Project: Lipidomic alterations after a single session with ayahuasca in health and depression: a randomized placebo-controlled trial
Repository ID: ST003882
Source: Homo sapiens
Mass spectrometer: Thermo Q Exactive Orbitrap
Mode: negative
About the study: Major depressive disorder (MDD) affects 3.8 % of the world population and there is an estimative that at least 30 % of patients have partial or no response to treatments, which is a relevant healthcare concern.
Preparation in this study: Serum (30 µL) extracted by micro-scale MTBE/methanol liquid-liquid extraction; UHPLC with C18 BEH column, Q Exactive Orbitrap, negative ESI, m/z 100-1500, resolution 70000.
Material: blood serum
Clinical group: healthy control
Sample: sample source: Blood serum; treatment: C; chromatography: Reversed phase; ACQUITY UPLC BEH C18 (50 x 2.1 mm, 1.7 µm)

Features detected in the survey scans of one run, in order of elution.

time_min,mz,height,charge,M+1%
9.49,621.0021,1.3e5,-,-
9.49,509.3158,1.2e5,-,-
9.49,209.9691,1.2e5,-,-
9.49,490.8730,1.0e5,-,-
9.49,419.2292,9.9e4,-,-
9.50,223.0282,1.4e5,-,-
9.50,412.9508,1.4e5,-,-
9.50,816.6323,1.1e5,-,-
9.50,178.9631,1.1e5,-,-
9.51,521.3849,1.7e5,-,-
9.51,225.1133,1.3e5,-,-
9.51,209.9342,1.1e5,-,-
9.51,748.3321,1.1e5,-,-
9.51,686.5688,9.7e4,-,-
9.51,276.9429,8.8e4,-,-
9.53,285.2710,1.6e5,-,-
9.53,394.9813,1.6e5,-,-
9.53,465.0462,1.5e5,-,-
9.53,454.2918,1.3e5,-,-
9.53,245.9970,1.2e5,-,-
9.53,255.1238,1.2e5,-,-
9.53,465.3615,1.2e5,-,-
9.54,299.1498,1.6e5,-,-
9.55,141.0115,2.7e5,-,-
9.55,216.9158,1.7e5,-,-
9.55,301.0109,1.4e5,-,-
9.55,168.0302,1.4e5,-,-
9.55,478.9859,9.7e4,-,-
9.56,424.3796,1.5e5,-,-
9.56,418.9135,1.1e5,-,-
9.56,169.0170,9.2e4,-,-
9.56,118.0412,8.3e4,-,-
9.57,137.0275,4.2e5,-,-
9.57,341.1963,1.3e5,-,-
9.57,229.0449,1.3e5,-,-
9.57,178.0955,1.1e5,-,-
9.57,287.9115,1.1e5,-,-
9.57,145.0870,9.4e4,-,-
9.59,283.1917,1.6e5,-,-
9.59,134.8651,1.5e5,-,-
9.59,196.9943,1.4e5,-,-
9.59,512.3280,1.3e5,-,-
9.59,156.0050,1.2e5,-,-
9.59,693.3011,8.6e4,-,-
9.60,471.2907,1.7e5,-,-
9.60,201.0769,1.6e5,-,-
9.60,562.2891,1.2e5,-,-
9.60,401.1818,1.1e5,-,-
9.60,472.9169,1.0e5,-,-
9.60,621.0022,8.5e4,-,-
9.61,298.2471,1.6e5,-,-
9.61,252.9788,1.3e5,-,-
9.61,347.1713,1.2e5,-,-
9.61,345.1919,1.2e5,-,-
9.61,159.1026,1.1e5,-,-
9.61,765.3407,1.1e5,-,-
9.61,516.9354,9.7e4,-,-
9.61,510.9189,8.4e4,-,-
9.62,217.0138,4.0e5,-,-
9.62,563.2839,1.7e5,-,-
9.62,637.3056,1.6e5,-,-
9.62,127.0401,1.3e5,-,-
9.62,315.1813,1.2e5,-,-
9.62,681.3031,1.1e5,-,-
9.62,509.3157,8.5e4,-,-
9.62,194.9887,8.4e4,-,-
9.63,216.9188,1.9e5,-,-
9.63,126.9872,1.2e5,-,-
9.64,387.2028,1.4e5,-,-
9.64,226.1452,1.2e5,-,-
9.64,686.5690,1.1e5,-,-
9.64,148.9702,1.1e5,-,-
9.67,327.2543,1.3e5,-,-
9.67,597.3494,1.0e5,-,-
9.67,301.9807,8.3e4,-,-
9.68,666.3187,1.7e5,-,-
9.68,279.0393,1.6e5,-,-
9.68,457.9987,1.4e5,-,-
9.68,363.2026,1.3e5,-,-
9.68,803.2620,1.2e5,-,-
9.68,224.0235,9.1e4,-,-
9.68,122.0329,8.7e4,-,-
9.69,314.9157,1.1e5,-,-
9.69,475.2547,1.1e5,-,-
9.71,199.1341,1.9e5,-,-
9.71,126.9050,1.6e5,-,-
9.71,403.1971,1.4e5,-,-
9.71,134.8651,1.3e5,-,-
9.71,259.1189,1.2e5,-,-
9.71,204.0265,1.0e5,-,-
9.71,415.1977,8.0e4,-,-
9.72,817.5797,1.6e5,-,-
9.72,614.9844,1.4e5,-,-
9.72,390.2949,1.3e5,-,-
9.72,269.0133,1.0e5,-,-
9.73,276.9314,1.5e5,-,-
9.73,293.8914,1.2e5,-,-
9.73,445.2438,1.1e5,-,-
9.73,333.1559,1.0e5,-,-
9.73,213.1135,8.7e4,-,-
9.73,275.1504,8.5e4,-,-
9.74,313.9311,2.5e5,-,-
9.74,241.1808,1.1e5,-,-
9.74,469.3124,1.0e5,-,-
9.74,294.1792,1.0e5,-,-
9.74,393.1711,8.5e4,-,-
9.75,353.3426,2.8e5,-,-
9.75,532.9816,1.2e5,-,-
9.75,301.0109,1.1e5,-,-
9.75,171.0201,9.8e4,-,-
9.77,180.0667,1.9e5,-,-
9.77,378.9851,1.4e5,-,-
9.77,259.1553,1.4e5,-,-
9.77,331.1765,1.1e5,-,-
9.77,141.0921,8.9e4,-,-
9.78,202.9970,1.9e5,-,-
9.78,227.1654,1.8e5,-,-
9.78,217.0173,1.5e5,-,-
9.78,359.2077,1.3e5,-,-
9.78,229.0448,1.2e5,-,-
9.78,149.0607,9.1e4,-,-
9.79,377.0037,1.3e5,-,-
9.79,843.5923,1.2e5,-,-
9.79,194.9281,1.1e5,-,-
9.80,313.1296,1.3e5,-,-
9.80,364.8894,1.3e5,-,-
9.80,157.0506,1.2e5,-,-
9.80,122.0329,1.2e5,-,-
9.80,457.9995,1.2e5,-,-
9.80,509.3155,1.2e5,-,-
9.80,294.8885,8.0e4,-,-
9.81,203.9827,1.8e5,-,-
9.81,597.3491,1.1e5,-,-
9.83,141.0113,2.4e5,-,-
9.83,298.1566,1.9e5,-,-
9.83,361.1870,1.2e5,-,-
9.83,225.1135,1.0e5,-,-
9.83,301.1294,9.8e4,-,-
9.84,137.0275,4.3e5,-,-
9.84,235.9537,3.2e5,-,-
9.84,169.9288,2.9e5,-,-
9.84,379.2523,1.4e5,-,-
9.84,173.0819,1.4e5,-,-
9.84,369.3012,1.3e5,-,-
9.84,512.3287,1.3e5,-,-
9.84,155.1078,1.1e5,-,-
9.84,315.1814,1.1e5,-,-
9.84,313.2388,8.3e4,-,-
9.85,278.0007,1.2e5,-,-
9.85,327.2541,1.2e5,-,-
9.85,245.9970,1.1e5,-,-
9.85,224.0232,1.1e5,-,-
9.85,852.6132,1.1e5,-,-
9.86,431.0302,1.4e5,-,-
9.86,149.0094,1.0e5,-,-
9.88,603.3067,1.6e5,-,-
9.88,178.1238,1.5e5,-,-
9.88,200.1738,1.4e5,-,-
9.88,428.9153,1.3e5,-,-
9.88,291.0078,9.3e4,-,-
9.89,287.9117,1.2e5,-,-
9.89,487.4009,1.1e5,-,-
9.90,758.5790,2.3e5,-,-
9.90,407.2656,1.2e5,-,-
9.90,693.2463,1.2e5,-,-
9.90,412.9507,1.0e5,-,-
9.90,419.2289,9.8e4,-,-
9.91,328.9590,1.5e5,-,-
9.91,249.1498,9.8e4,-,-
9.92,221.0667,4.0e5,-,-
9.92,842.5850,3.9e5,-,-
9.92,301.9807,1.4e5,-,-
9.92,359.2077,1.2e5,-,-
9.92,341.2698,1.0e5,-,-
9.92,465.5747,8.9e4,-,-
9.94,664.3808,4.1e5,1,39
9.94,243.1603,1.5e5,-,-
9.94,389.1820,1.4e5,-,-
9.94,118.0412,8.3e4,-,-
9.95,568.3606,2.9e5,-,-
9.95,517.3003,2.3e5,-,-
9.95,268.9016,1.7e5,-,-
9.95,375.2023,1.3e5,-,-
9.95,289.1294,1.0e5,-,-
9.95,804.2618,9.9e4,-,-
9.96,698.3288,1.5e5,-,-
9.96,507.4784,1.5e5,-,-
9.96,252.9789,1.0e5,-,-
9.97,217.0170,1.6e5,-,-
9.97,666.3185,1.5e5,-,-
9.97,216.9163,1.4e5,-,-
9.97,375.1663,1.4e5,-,-
9.97,162.0196,1.3e5,-,-
9.97,270.2524,1.1e5,-,-
9.97,285.2074,1.1e5,-,-
9.98,278.0011,1.5e5,-,-
9.98,537.3815,1.4e5,-,-
9.98,298.2471,1.1e5,-,-
10.00,653.5837,2.0e5,-,-
10.00,826.5967,9.9e4,-,-
10.01,558.3333,1.7e5,-,-
10.01,227.1291,1.5e5,-,-
10.01,343.1764,1.3e5,-,-
10.01,922.5793,1.3e5,-,-
10.01,226.1450,1.2e5,-,-
10.01,282.2522,1.2e5,-,-
10.02,866.5907,1.6e5,-,-
10.02,275.1501,1.3e5,-,-
10.02,217.1082,1.3e5,-,-
10.03,209.9691,1.7e5,-,-
10.03,358.9463,1.4e5,-,-
10.03,209.9342,1.4e5,-,-
10.03,182.9886,1.2e5,-,-
10.03,158.9891,9.4e4,-,-
10.04,471.2835,1.6e5,-,-
10.04,778.5884,1.4e5,-,-
10.04,245.1031,1.1e5,-,-
10.06,465.3422,3.1e5,-,-
10.06,168.0302,1.8e5,-,-
10.06,252.9788,1.7e5,-,-
10.06,200.1738,1.4e5,-,-
10.06,127.0400,1.2e5,-,-
10.06,742.3369,1.2e5,-,-
10.07,635.3241,1.3e5,-,-
10.08,379.2521,1.5e5,-,-
10.09,137.0274,4.2e5,-,-
10.09,648.3255,3.0e5,-,-
10.09,459.2606,1.6e5,-,-
10.09,512.3288,1.5e5,-,-
10.09,441.0182,1.3e5,-,-
10.09,465.5748,1.1e5,-,-
10.11,375.2026,2.5e5,-,-
10.11,593.3182,2.0e5,-,-
10.11,693.2473,1.9e5,-,-
10.12,595.2767,4.0e5,-,-
10.12,561.3263,3.6e5,-,-
10.12,317.1605,3.4e5,-,-
10.12,437.0254,3.3e5,-,-
10.12,621.5829,2.7e5,-,-
10.12,361.1871,2.2e5,-,-
10.12,243.1602,2.2e5,-,-
10.12,669.2587,2.1e5,-,-
10.12,415.2340,2.0e5,-,-
10.12,211.1340,1.8e5,-,-
10.12,313.1295,1.7e5,-,-
10.12,445.2438,1.7e5,-,-
10.12,303.1452,1.6e5,-,-
10.12,475.2549,1.6e5,-,-
10.12,341.2336,1.5e5,-,-
10.12,854.5916,1.4e5,-,-
10.12,371.2077,1.4e5,-,-
10.13,511.3310,5.1e5,-,-
10.13,643.3556,4.4e5,1,48
10.13,537.3814,4.2e5,-,-
10.13,825.3088,3.5e5,-,-
10.13,681.3020,3.5e5,-,-
10.13,287.0448,3.0e5,-,-
10.13,377.0038,3.0e5,-,-
10.13,423.3846,2.4e5,-,-
10.13,490.2508,2.3e5,-,-
10.13,357.1922,2.3e5,-,-
10.13,271.1190,2.3e5,-,-
10.13,283.1918,2.3e5,-,-
10.13,766.3431,2.3e5,-,-
10.13,331.1764,2.2e5,-,-
10.13,411.3483,1.9e5,-,-
10.13,677.2908,1.8e5,-,-
10.13,461.2400,1.8e5,-,-
10.13,257.1032,1.8e5,-,-
10.13,345.2283,1.7e5,-,-
10.13,588.3065,1.6e5,-,-
10.14,304.9645,3.0e5,-,-
10.14,199.0977,2.7e5,-,-
10.14,531.2847,2.4e5,-,-
10.14,294.1796,1.9e5,-,-
10.14,538.3065,1.8e5,-,-
10.14,229.1081,1.8e5,-,-
10.14,224.9931,1.7e5,-,-
10.14,562.2894,1.6e5,-,-
10.14,140.9723,1.4e5,-,-
10.14,525.3095,1.3e5,-,-
10.15,804.2631,3.5e5,1,58
10.15,409.4053,3.1e5,-,-
10.15,828.2829,2.8e5,-,-
10.15,369.3011,2.6e5,-,-
10.15,829.2836,2.5e5,-,-
10.15,642.2640,2.3e5,-,-
10.15,285.2074,1.6e5,-,-
10.15,227.1291,1.4e5,-,-
10.17,301.1660,4.9e5,-,-
10.17,329.1607,2.7e5,-,-
10.17,359.1713,2.6e5,-,-
10.17,280.9743,2.5e5,-,-
10.17,345.1556,2.5e5,-,-
10.17,200.9452,2.3e5,-,-
10.17,327.2543,2.3e5,-,-
10.17,325.3115,2.1e5,-,-
10.17,144.1110,2.1e5,-,-
10.17,437.2765,2.1e5,-,-
10.17,619.3505,2.0e5,-,-
10.17,567.3777,1.9e5,-,-
10.17,299.1865,1.9e5,-,-
10.17,371.1710,1.7e5,-,-
10.17,363.0429,1.6e5,-,-
10.17,276.9315,1.5e5,-,-
10.17,853.5903,1.5e5,-,-
10.17,255.1238,1.5e5,-,-
10.17,453.3953,1.4e5,-,-
10.17,433.2446,1.3e5,-,-
10.18,213.0257,3.7e5,-,-
10.18,319.0338,3.1e5,-,-
10.18,313.1653,2.4e5,-,-
10.18,333.1558,1.9e5,-,-
10.18,762.5994,1.6e5,-,-
10.18,646.3301,1.6e5,-,-
10.19,299.1501,2.5e5,-,-
10.19,354.0138,1.9e5,-,-
10.20,271.2283,2.0e5,-,-
10.20,486.3102,1.8e5,-,-
10.20,353.3426,1.6e5,-,-
10.20,169.0171,1.3e5,-,-
10.21,537.2923,2.0e5,-,-
10.21,173.0819,1.2e5,-,-
10.23,259.1189,1.8e5,-,-
10.23,360.0168,1.6e5,-,-
10.23,922.5798,1.4e5,-,-
10.23,314.8735,1.3e5,-,-
10.24,229.0381,5.0e5,-,-
10.24,485.3065,4.9e5,-,-
10.24,269.0133,1.7e5,-,-
10.25,449.0982,2.6e5,-,-
10.26,141.0112,3.0e5,-,-
10.26,234.1581,2.1e5,-,-
10.27,301.0779,2.3e5,-,-
10.27,750.3043,2.1e5,-,-
10.27,418.9548,1.4e5,-,-
10.29,187.0099,5.0e5,-,-
10.29,287.9117,2.9e5,-,-
10.29,315.1452,2.7e5,-,-
10.29,313.9313,2.0e5,-,-
10.29,216.9890,1.8e5,-,-
10.29,743.3341,1.6e5,-,-
10.30,167.9318,3.5e5,-,-
10.30,192.1395,2.2e5,-,-
10.30,359.2080,1.3e5,-,-
10.31,536.3882,2.9e5,-,-
10.31,301.0111,2.4e5,-,-
10.31,228.2050,2.4e5,-,-
10.31,259.1554,2.2e5,-,-
10.31,621.2086,2.0e5,-,-
10.31,376.8917,1.7e5,-,-
10.31,361.2235,1.6e5,-,-
10.32,245.1032,1.9e5,-,-
10.32,199.0456,1.9e5,-,-
10.32,821.6019,1.9e5,-,-
10.33,465.3424,4.2e5,-,-
10.33,183.0331,2.6e5,-,-
10.33,537.2924,2.4e5,-,-
10.33,431.2288,2.3e5,-,-
10.33,465.5749,1.8e5,-,-
10.33,180.0667,1.6e5,-,-
10.33,431.0302,1.6e5,-,-
10.35,365.0318,3.2e5,-,-
10.35,338.9136,2.7e5,-,-
10.35,531.2843,2.4e5,-,-
10.35,617.2693,1.8e5,-,-
10.35,537.6783,1.8e5,-,-
10.37,228.0456,3.1e5,-,-
10.37,556.8575,2.5e5,-,-
10.37,334.9387,2.2e5,-,-
10.37,174.9925,2.0e5,-,-
10.38,634.3286,3.9e5,-,-
10.38,380.0329,3.6e5,-,-
10.38,805.5795,2.7e5,-,-
10.38,268.9016,2.7e5,-,-
10.38,217.0876,2.0e5,-,-
10.39,141.0112,4.2e5,-,-
10.39,396.9829,3.7e5,-,-
10.39,711.3046,3.1e5,-,-
10.39,538.3067,2.6e5,-,-
10.39,209.9342,2.5e5,-,-
10.39,973.7847,2.4e5,-,-
10.39,478.9859,2.3e5,-,-
10.39,686.5688,2.2e5,-,-
10.39,320.9973,1.9e5,-,-
10.41,951.6141,3.9e5,-,-
10.41,563.2838,2.8e5,-,-
10.41,235.9537,2.8e5,-,-
10.41,724.2882,2.6e5,-,-
10.41,203.0297,2.3e5,-,-
10.41,372.8864,2.3e5,-,-
10.42,750.3047,3.2e5,-,-
10.42,396.8767,3.1e5,-,-
10.42,982.5982,2.4e5,-,-
10.42,373.1869,2.3e5,-,-
10.42,389.1819,2.0e5,-,-
10.43,370.8690,4.8e5,-,-
10.43,311.9018,4.3e5,-,-
10.43,819.3132,3.1e5,-,-
10.43,353.9295,3.0e5,-,-
